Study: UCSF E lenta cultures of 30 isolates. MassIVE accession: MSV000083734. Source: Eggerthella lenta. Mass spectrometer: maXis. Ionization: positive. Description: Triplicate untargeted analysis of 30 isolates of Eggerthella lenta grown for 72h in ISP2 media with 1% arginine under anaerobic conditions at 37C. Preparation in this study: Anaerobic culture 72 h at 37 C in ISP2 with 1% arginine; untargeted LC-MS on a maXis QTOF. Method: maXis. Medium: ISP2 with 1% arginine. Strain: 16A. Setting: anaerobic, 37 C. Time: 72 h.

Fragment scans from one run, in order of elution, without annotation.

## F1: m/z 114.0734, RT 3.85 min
strong (>30%): 91.0571 114.0722
medium (5-30%): 85.0643 90.9446 99.9294

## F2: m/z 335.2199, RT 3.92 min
strong (>30%): 335.2213
medium (5-30%): 96.9985 98.9860 120.0814 159.0525 194.0910 215.1411 249.1142 315.0508 333.2078

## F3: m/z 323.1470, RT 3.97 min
strong (>30%): 323.1503
medium (5-30%): 114.9534 125.0582 130.9829 132.9618 200.8070 224.9938 253.1045 280.9893 297.0340

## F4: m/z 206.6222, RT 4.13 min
strong (>30%): 77.0372 84.9605 117.0372 117.0564 120.9939 132.9625 136.0551 158.0780 179.0924 190.9984

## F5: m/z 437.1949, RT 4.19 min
strong (>30%): 437.1962
medium (5-30%): 77.0390 100.1094 123.0431 131.0462 137.0588 138.0433 151.0750 193.1060 294.9435

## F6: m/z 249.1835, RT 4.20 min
strong (>30%): 249.1833
medium (5-30%): 111.1155 185.0541 245.0535
weak (<5%): 123.0788 125.0866 169.0488 180.0715 235.1759 238.0421

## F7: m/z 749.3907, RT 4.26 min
strong (>30%): 375.2006
medium (5-30%): 343.1743 358.1958 376.2034 377.2040
weak (<5%): 179.0521 195.0848 211.0772 287.1115 319.1344

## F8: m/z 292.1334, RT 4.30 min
strong (>30%): 292.1365
medium (5-30%): 115.0557 125.1043 136.0105 139.0079 139.0784 143.0737 144.0848 213.0476 246.1264

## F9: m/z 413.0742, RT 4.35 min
strong (>30%): 413.0733
medium (5-30%): 97.0285 111.0799 120.0881 133.0674 136.0489 141.9934 205.1192 281.1433 314.1776

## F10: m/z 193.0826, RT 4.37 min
strong (>30%): 135.0439 193.0845
medium (5-30%): 83.0845 98.0199 128.0053 147.0981 147.1134 151.0088 156.0636 191.0780

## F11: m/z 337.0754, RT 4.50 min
strong (>30%): 337.0765
medium (5-30%): 281.0515 299.0634
weak (<5%): 207.0335 225.0448 248.9888 265.0201 267.0024 297.0843 300.0645

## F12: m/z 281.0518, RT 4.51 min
strong (>30%): 248.9893 265.0196 267.0003 281.0516
medium (5-30%): 191.0008 205.0168 207.0323 209.0137 225.0437 268.0008
